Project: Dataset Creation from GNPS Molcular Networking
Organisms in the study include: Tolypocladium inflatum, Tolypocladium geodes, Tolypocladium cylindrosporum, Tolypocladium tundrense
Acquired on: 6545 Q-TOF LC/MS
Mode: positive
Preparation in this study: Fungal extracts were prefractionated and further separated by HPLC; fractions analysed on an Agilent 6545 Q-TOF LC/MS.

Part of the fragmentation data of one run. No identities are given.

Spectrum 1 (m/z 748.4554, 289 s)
68.997 58
115.082 26
121.064 15
159.077 28
165.098 4
204.904 25
213.058 9
270.160 47
277.171 13
292.162 25
295.158 21
409.182 2
419.260 100
420.272 10
446.265 16
464.283 37
466.278 11
489.274 20
514.212 4
539.689 10
545.245 21
572.355 12
580.331 20
589.367 20
590.361 36
698.423 7
700.411 2
716.426 69
717.437 72
718.187 2
718.429 10
719.426 2
720.265 6

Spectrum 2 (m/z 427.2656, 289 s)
86.060 23
184.094 2
201.124 7
229.123 13
231.169 4
299.183 22
302.897 4
381.256 4
400.788 4
410.804 7
427.264 100

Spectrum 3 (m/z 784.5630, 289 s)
115.087 4
284.203 4
468.239 19
526.352 15
681.012 4
682.371 3
716.449 3
738.423 1
759.450 1
766.429 1
766.797 2
767.430 2
769.482 4
781.468 18
784.561 100

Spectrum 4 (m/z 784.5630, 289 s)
102.091 49
138.055 17
139.088 18
174.155 38
190.988 45
192.055 17
215.140 18
312.228 25
328.224 23
329.234 18
395.265 20
396.308 9
413.269 58
441.302 51
442.304 32
443.308 12
524.289 23
526.364 24
527.353 23
529.271 18
568.283 22
596.405 18
612.406 6
619.341 34
641.317 8
643.341 7
670.380 7
682.363 23
697.451 10
712.498 25
728.367 32
739.493 38
740.504 11
741.506 9
759.480 13
784.569 100

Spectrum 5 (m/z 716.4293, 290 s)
212.104 1
226.951 5
347.792 3
393.211 2
481.269 3
500.135 7
500.234 3
548.256 4
632.275 8
648.756 2
698.359 1
700.326 3
716.429 100

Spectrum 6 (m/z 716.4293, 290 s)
86.096 10
126.028 15
145.101 4
165.099 16
189.057 20
191.115 27
249.125 13
292.158 51
296.174 7
336.187 8
339.163 7
353.115 21
357.188 18
357.211 4
377.215 22
387.100 20
388.195 3
392.225 28
419.264 100
420.269 24
431.185 5
446.270 16
449.265 12
462.261 7
464.282 15
490.297 13
498.282 6
505.338 6
519.295 14
520.289 17
589.365 73
590.370 22
590.400 5
687.092 17
698.415 9
716.433 61

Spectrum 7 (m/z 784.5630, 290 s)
115.087 4
133.086 7
276.229 2
300.188 4
344.263 3
695.333 3
700.641 1
717.442 1
718.411 3
739.417 2
784.564 100

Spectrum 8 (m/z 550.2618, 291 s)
104.107 2
105.042 4
115.074 3
133.083 14
177.110 2
199.135 8
213.052 17
320.229 8
322.154 10
340.091 10
417.987 8
437.245 8
463.226 2
506.237 6
507.246 7
507.677 4
512.222 8
532.303 10
534.334 2
535.322 8
536.296 8
550.262 100

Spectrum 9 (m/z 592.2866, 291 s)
287.124 71
312.221 35
392.325 27
440.808 41
447.183 16
478.283 8
503.770 51
513.122 24
576.253 18
576.294 5
592.280 100

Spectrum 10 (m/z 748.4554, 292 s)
430.143 10
560.306 12
589.356 3
743.088 7
748.455 100

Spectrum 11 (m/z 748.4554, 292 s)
86.058 19
115.084 16
204.908 9
255.017 7
365.206 15
405.920 17
420.257 23
472.253 12
519.294 12
563.305 8
587.110 10
589.376 12
590.361 9
594.341 14
600.332 29
612.045 3
617.357 24
630.171 11
656.426 7
664.204 14
693.354 8
695.772 10
702.627 2
712.375 19
716.431 93
717.442 10
718.438 25
718.494 7
732.430 12
748.458 100

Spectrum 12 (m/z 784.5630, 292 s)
58.064 12
187.144 7
189.094 15
306.143 10
328.219 10
442.229 10
649.417 6
674.319 7
719.912 9
739.445 1
770.141 28
777.424 5
784.563 100

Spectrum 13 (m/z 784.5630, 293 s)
58.067 30
59.063 35
79.053 57
86.094 18
87.100 20
104.126 40
115.084 33
129.065 26
157.131 24
182.065 29
187.119 25
187.144 100
188.145 20
197.123 40
214.088 25
215.086 32
215.136 95
216.141 38
217.144 18
225.154 51
227.171 34
234.111 29
280.176 15
283.186 20
284.183 44
295.072 37
316.157 18
328.224 90
329.226 28
338.156 30
394.182 26
414.316 36
466.298 14
488.322 29
596.329 16
670.352 15

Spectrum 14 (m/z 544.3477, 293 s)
109.101 15
233.110 12
336.960 21
357.161 8
388.151 38
396.198 29
457.185 14
544.351 100

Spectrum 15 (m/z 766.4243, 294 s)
666.391 25
730.599 32
749.476 8
752.361 13
766.429 100

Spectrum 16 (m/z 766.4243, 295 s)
58.067 18
143.116 27
173.086 11
185.116 61
198.091 62
198.136 1
212.100 49
242.160 28
262.119 8
280.130 19
301.144 25
399.215 20
408.311 21
430.232 3
494.281 13
601.326 24
632.013 13
666.372 15
684.381 20
749.410 7
766.432 100

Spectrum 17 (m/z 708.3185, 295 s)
472.283 100
519.282 37
528.795 32
546.298 53
641.673 61
692.340 40

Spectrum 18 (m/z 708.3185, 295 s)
86.059 42
216.147 5
283.121 28
421.990 18
427.282 5
428.191 56
445.210 100
481.292 14
622.880 29
627.286 13
678.320 44
691.388 21
692.303 35

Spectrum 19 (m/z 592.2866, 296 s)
114.101 10
136.079 2
197.102 9
199.132 2
232.126 4
233.048 5
335.232 10
433.294 3
502.249 4
549.395 2
550.332 14
551.346 27
560.262 6
577.296 1
580.745 2
592.289 100

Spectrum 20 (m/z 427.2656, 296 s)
212.200 4
217.132 10
229.118 10
250.103 18
250.122 4
269.136 9
280.907 5
281.133 6
285.152 6
304.187 10
316.138 8
323.252 11
366.298 4
427.263 100

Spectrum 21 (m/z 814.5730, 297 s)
283.191 5
493.807 18
657.851 14
798.318 11
811.423 22
814.569 100

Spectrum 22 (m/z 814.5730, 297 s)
86.059 50
86.096 9
102.090 53
112.079 37
116.073 21
187.144 100
204.168 22
215.135 86
234.973 40
239.173 19
284.197 57
311.227 74
377.256 9
380.191 23
381.261 28
441.310 24
454.304 13
459.242 22
526.356 46
571.341 14
580.524 6
585.348 21
603.316 5

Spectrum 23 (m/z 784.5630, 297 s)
174.161 3
284.196 7
426.277 9
526.353 7
627.322 4
670.339 6
695.680 8
769.568 3
784.566 100

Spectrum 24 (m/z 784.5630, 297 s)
58.064 9
86.098 49
136.075 12
174.157 19
215.138 24
216.139 12
300.188 16
315.166 14
328.222 15
329.228 20
368.235 37
397.271 12
407.244 5
413.269 20
423.291 36
441.306 74
441.944 1
442.313 9
460.314 8
476.736 23
494.345 5
508.350 8
509.353 3
526.367 37
527.359 19
593.404 7
610.078 23
612.424 12
678.418 19
740.506 28
757.482 12
763.996 6
784.563 100

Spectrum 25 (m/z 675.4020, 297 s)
69.071 5
141.090 7
199.130 12
243.161 4
287.187 11
405.293 3
461.023 6
512.260 13
586.234 10
602.864 28
614.015 6
617.654 9
657.414 5
659.390 8
675.405 100

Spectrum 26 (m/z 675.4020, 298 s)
87.043 33
111.078 56
138.963 17
168.112 100
197.125 37
198.126 37
225.190 21
247.143 29
262.083 6
275.138 25
308.187 13
314.802 29
331.174 33
346.211 34
435.132 27
458.296 17
477.280 12
657.409 22
658.397 47

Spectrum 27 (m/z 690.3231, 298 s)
161.090 21
199.131 36
419.865 15
601.684 20
632.065 9
645.264 3
682.327 12
690.321 100

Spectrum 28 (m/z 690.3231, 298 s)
83.049 42
133.083 19
141.048 56
156.052 19
221.078 58
253.099 43
267.076 22
271.112 63
282.110 27
283.162 47
380.180 54
519.228 37
536.223 16
541.442 9
545.696 34
555.323 49
574.277 29
592.292 100
656.332 4
657.315 13
673.316 11
673.369 34
674.328 69
690.320 58

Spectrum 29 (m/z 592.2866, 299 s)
103.088 6
187.141 10
200.136 2
391.120 3
397.302 4
517.319 2
534.796 13
552.266 4
552.291 1
560.261 5
573.295 4
582.370 1
592.286 100

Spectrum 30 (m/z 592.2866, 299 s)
171.063 35
213.117 20
253.123 18
268.092 22
270.110 27
372.158 19
384.162 25
464.289 21
498.223 20
520.218 19
531.372 38
534.245 22
558.264 6
586.325 39
592.285 100

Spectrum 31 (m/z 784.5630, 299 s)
174.154 9
215.136 9
526.362 10
611.417 7
616.825 5
660.340 11
682.391 13
720.974 13
757.470 26
761.600 32
767.522 14
773.429 34
777.379 17
784.565 100

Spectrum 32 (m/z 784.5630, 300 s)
115.086 26
172.105 41
174.158 15
187.142 45
190.124 37
215.141 79
266.144 32
302.197 27
310.210 11
312.227 41
328.223 100
345.266 51
395.298 22
398.284 50
413.270 49
414.197 15
428.303 11
441.270 48
441.309 51
443.312 29
478.797 24
482.266 44
508.346 49
526.356 53
527.363 21
589.163 42
593.398 18
597.296 18
599.745 13
614.428 15
663.362 13
717.777 12
739.501 23
744.892 16
767.432 13
784.564 100

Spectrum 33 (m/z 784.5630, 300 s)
58.064 6
59.068 11
86.098 2
102.093 21
171.149 7
175.160 6
183.115 9
187.145 22
188.145 11
199.144 17
200.117 7
211.118 9
215.138 100
229.141 9
259.208 7
271.109 9
282.185 8
294.142 19
300.133 4
312.227 3
317.162 6
328.219 11
329.227 12
332.084 9
337.214 6
349.110 5
371.225 11
457.345 3
469.208 10
505.167 7
646.324 10
654.344 4
665.377 3
670.352 4
671.344 5
711.462 7

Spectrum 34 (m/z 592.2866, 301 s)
111.038 11
113.059 2
327.156 1
343.084 2
413.108 3
417.150 1
436.170 4
444.213 1
497.781 2
504.230 3
506.224 1
531.183 2
546.932 7
565.241 3
592.287 100

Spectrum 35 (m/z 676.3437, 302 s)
561.319 1
574.277 1
658.644 2
667.323 2
676.344 100

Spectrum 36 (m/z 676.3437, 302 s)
137.072 1
143.119 3
195.231 1
289.118 4
308.212 1
326.139 4
478.259 4
532.247 1
540.190 5
594.302 2
603.320 1
612.222 3
658.340 1
658.404 1
659.419 3
676.343 100

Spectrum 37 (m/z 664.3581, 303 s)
86.061 16
89.059 5
329.164 4
345.257 1
431.228 5
476.221 8
561.293 3
562.571 3
579.312 8
610.293 5
620.844 5
622.056 3
623.148 4
623.419 2
644.345 9
655.788 6
664.359 100

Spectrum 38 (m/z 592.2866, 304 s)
85.080 15
137.069 19
197.129 13
222.182 11
225.194 8
226.130 13
322.137 21
407.232 20
418.905 16
437.175 26
444.212 18
448.169 11
459.235 14
466.178 12
490.211 4
516.239 6
518.239 7
519.386 3
548.467 3
565.319 12
575.276 10
576.294 7
592.284 100

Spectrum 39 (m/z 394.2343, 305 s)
73.038 60
115.050 58
115.072 3
125.016 46
188.144 29
211.111 100
211.143 8
237.155 49
287.952 29
349.052 50
353.303 7
353.429 10
394.230 77

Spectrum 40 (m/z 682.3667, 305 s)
315.121 5
325.036 14
332.161 6
375.093 5
474.280 12
478.853 3
524.302 7
530.077 5
531.125 10
531.157 1
545.249 7
550.928 6
594.929 5
598.307 4
599.310 11
640.937 6
646.416 7
660.305 6
682.368 100
